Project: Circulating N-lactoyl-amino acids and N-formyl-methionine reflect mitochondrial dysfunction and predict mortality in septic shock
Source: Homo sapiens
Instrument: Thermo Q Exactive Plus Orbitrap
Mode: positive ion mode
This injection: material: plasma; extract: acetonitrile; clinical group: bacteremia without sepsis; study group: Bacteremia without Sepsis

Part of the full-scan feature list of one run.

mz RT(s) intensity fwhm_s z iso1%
707.020 354 1.3e6 6 - -
499.990 354 1.2e6 6 - -
581.992 354 1.2e6 6 - -
611.014 354 1.1e6 5 2 41
847.065 354 1.0e6 5 - -
459.031 354 8.6e5 5 - -
605.100 354 7.7e5 5 - -
687.103 354 7.1e5 5 - -
488.009 354 7.1e5 6 - -
745.998 354 6.2e5 5 - -
207.014 354 5.7e5 6 - -
603.035 354 5.6e5 5 - -
511.970 354 5.2e5 6 - -
775.020 354 4.7e5 5 - -
908.985 354 3.4e5 10 - -
552.972 354 3.3e5 9 - -
128.947 354 3.1e5 23 - -
529.512 354 2.5e5 7 - -
543.014 355 1.3e6 6 - -
789.022 355 1.0e6 5 - -
540.992 355 9.4e5 6 - -
652.016 355 9.2e5 6 - -
268.975 355 8.8e5 17 - -
693.016 355 8.1e5 6 - -
663.996 355 7.1e5 7 1 53
377.028 355 7.0e5 5 - -
871.026 355 6.4e5 5 - -
359.091 355 6.2e5 5 - -
716.977 355 5.8e5 7 - -
272.006 355 5.3e5 34 - -
828.001 355 5.3e5 6 - -
757.979 355 4.1e5 5 - -
722.037 355 3.5e5 5 - -
646.997 355 3.2e5 6 - -
798.980 355 3.0e5 5 - -
734.519 355 3.0e5 5 - -
104.957 356 7.4e5 8 - -
105.004 356 6.6e5 11 - -
110.071 356 5.9e5 8 - -
186.980 356 5.0e5 22 - -
351.030 356 4.3e5 14 - -
78.107 356 4.0e5 10 - -
186.910 356 4.0e5 22 - -
187.024 356 3.4e5 34 - -
560.029 357 8.4e5 6 - -
528.053 357 7.0e5 5 - -
172.980 357 6.5e5 36 - -
446.050 357 5.2e5 10 - -
610.055 357 3.9e5 13 - -
304.026 357 2.8e5 10 - -
399.033 358 1.2e6 6 - -
106.050 358 1.2e6 6 - -
481.036 358 1.1e6 6 - -
396.023 358 1.0e6 6 - -
340.991 358 9.3e5 6 - -
337.981 358 9.0e5 6 - -
563.039 358 8.6e5 6 - -
478.026 358 8.3e5 6 - -
422.994 358 6.4e5 5 - -
587.000 358 5.7e5 3 - -
419.984 358 4.9e5 6 - -
645.042 358 4.5e5 6 - -
642.032 358 4.3e5 6 - -
521.983 358 3.2e5 3 - -
592.005 358 3.0e5 6 - -
727.043 358 2.9e5 5 - -
129.003 358 2.3e5 31 - -
747.996 358 2.0e5 6 - -
556.008 358 2.0e5 22 - -
155.043 360 9.3e5 7 - -
341.031 360 9.3e5 7 - -
128.948 360 8.4e5 11 - -
105.028 360 7.9e5 11 - -
257.009 360 6.5e5 6 - -
133.061 360 6.1e5 7 - -
364.992 360 2.5e5 6 - -
118.086 360 2.4e5 6 - -
705.957 360 2.0e5 20 - -
296.066 361 9.0e5 5 - -
259.028 361 5.5e5 8 - -
414.109 361 3.1e5 5 - -
250.103 362 1.3e6 6 - -
109.026 362 3.4e5 5 - -
217.082 363 1.2e6 3 - -
239.064 363 1.2e6 5 - -
738.916 363 8.9e5 15 2 61
604.433 363 3.9e5 16 - -
481.429 363 3.7e5 22 - -
575.412 363 2.3e5 16 - -
459.948 363 2.3e5 20 - -
252.953 363 1.4e5 7 - -
187.002 364 1.2e6 24 - -
668.894 364 8.5e5 16 - -
130.958 364 8.5e5 33 - -
844.881 364 2.9e5 7 - -
400.903 364 2.5e5 10 - -
870.938 364 2.2e5 15 - -
698.417 364 1.8e5 9 - -
128.957 365 1.0e6 26 - -
253.999 365 9.4e5 6 - -
460.015 365 6.5e5 5 - -
627.892 365 3.7e5 11 - -
384.073 366 8.9e5 5 - -
378.012 366 8.2e5 5 - -
176.103 366 6.6e5 5 - -
302.070 366 6.3e5 7 - -
269.146 366 5.9e5 28 - -
791.899 366 5.2e5 10 - -
873.902 366 4.7e5 16 - -
356.913 366 3.6e5 17 - -
106.971 366 3.1e5 16 - -
268.954 366 2.9e5 10 - -
318.900 366 2.2e5 8 - -
616.413 366 2.1e5 18 - -
944.424 366 2.0e5 17 - -
128.970 366 1.9e5 14 - -
366.109 366 1.7e5 9 - -
849.940 368 1.1e6 22 2 81
264.119 368 1.1e6 5 - -
750.897 368 9.7e5 13 - -
182.115 368 9.6e5 5 - -
128.949 368 9.6e5 18 - -
510.449 368 9.1e5 17 - -
779.918 368 6.9e5 16 2 56
728.914 368 6.4e5 18 - -
943.925 368 5.4e5 21 - -
624.930 368 4.5e5 23 - -
564.909 368 4.1e5 23 - -
481.931 368 3.8e5 18 - -
128.904 368 2.6e5 21 - -
493.409 368 2.2e5 10 - -
272.957 368 2.1e5 16 - -
766.928 368 1.9e5 14 - -
145.988 368 1.5e5 10 - -
458.970 369 7.5e5 11 - -
768.439 369 7.2e5 11 - -
294.938 369 5.6e5 24 - -
592.953 369 5.3e5 14 - -
961.465 369 5.0e5 9 - -
891.443 369 4.2e5 18 2 128
128.960 369 4.2e5 34 - -
706.933 369 4.1e5 14 - -
684.925 369 3.9e5 13 - -
436.012 369 3.7e5 9 - -
927.027 369 3.5e5 10 - -
105.008 369 3.3e5 20 - -
932.445 369 3.3e5 26 - -
520.945 369 2.5e5 16 - -
615.912 370 9.2e5 13 - -
87.977 370 9.0e5 36 - -
350.984 370 8.6e5 11 - -
727.437 370 6.7e5 7 2 98
902.923 370 6.3e5 20 - -
104.980 370 6.2e5 15 - -
920.465 370 5.7e5 10 2 63
861.922 370 5.6e5 20 2 56
984.926 370 5.1e5 14 - -
187.082 370 3.8e5 23 - -
186.911 370 3.5e5 17 - -
587.957 370 2.6e5 7 - -
681.942 370 1.7e5 8 - -
104.997 371 1.3e6 14 - -
919.964 371 1.2e6 10 1 31
785.479 371 1.1e6 10 - -
972.945 371 1.1e6 23 1 36
551.451 371 1.1e6 16 - -
937.004 371 8.8e5 8 - -
527.991 371 8.2e5 11 - -
820.919 371 8.1e5 18 - -
645.936 371 7.2e5 10 - -
90.977 371 7.1e5 36 - -
742.967 371 6.8e5 16 - -
884.022 371 6.5e5 9 2 61
691.997 371 6.4e5 8 - -
105.004 371 6.0e5 10 - -
268.849 371 5.9e5 20 - -
104.999 371 5.6e5 20 - -
937.504 371 4.9e5 15 - -
269.049 371 4.7e5 6 - -
950.961 371 4.5e5 15 - -
966.023 371 4.1e5 7 - -
399.927 371 4.0e5 20 - -
87.218 371 3.9e5 6 - -
93.667 371 3.2e5 6 - -
843.519 371 3.1e5 7 - -
178.009 371 3.1e5 17 - -
996.905 371 3.0e5 18 - -
199.991 371 2.8e5 8 - -
925.523 371 2.8e5 5 - -
985.427 371 2.3e5 8 - -
444.985 371 2.3e5 6 - -
71.658 371 2.2e5 8 - -
72.220 371 1.9e5 7 - -
833.902 371 1.9e5 14 - -
128.937 371 1.9e5 14 - -
75.556 371 1.7e5 6 - -
744.477 372 1.3e6 10 2 58
907.982 372 1.3e6 9 2 57
638.012 372 1.2e6 9 - -
960.964 372 9.2e5 10 - -
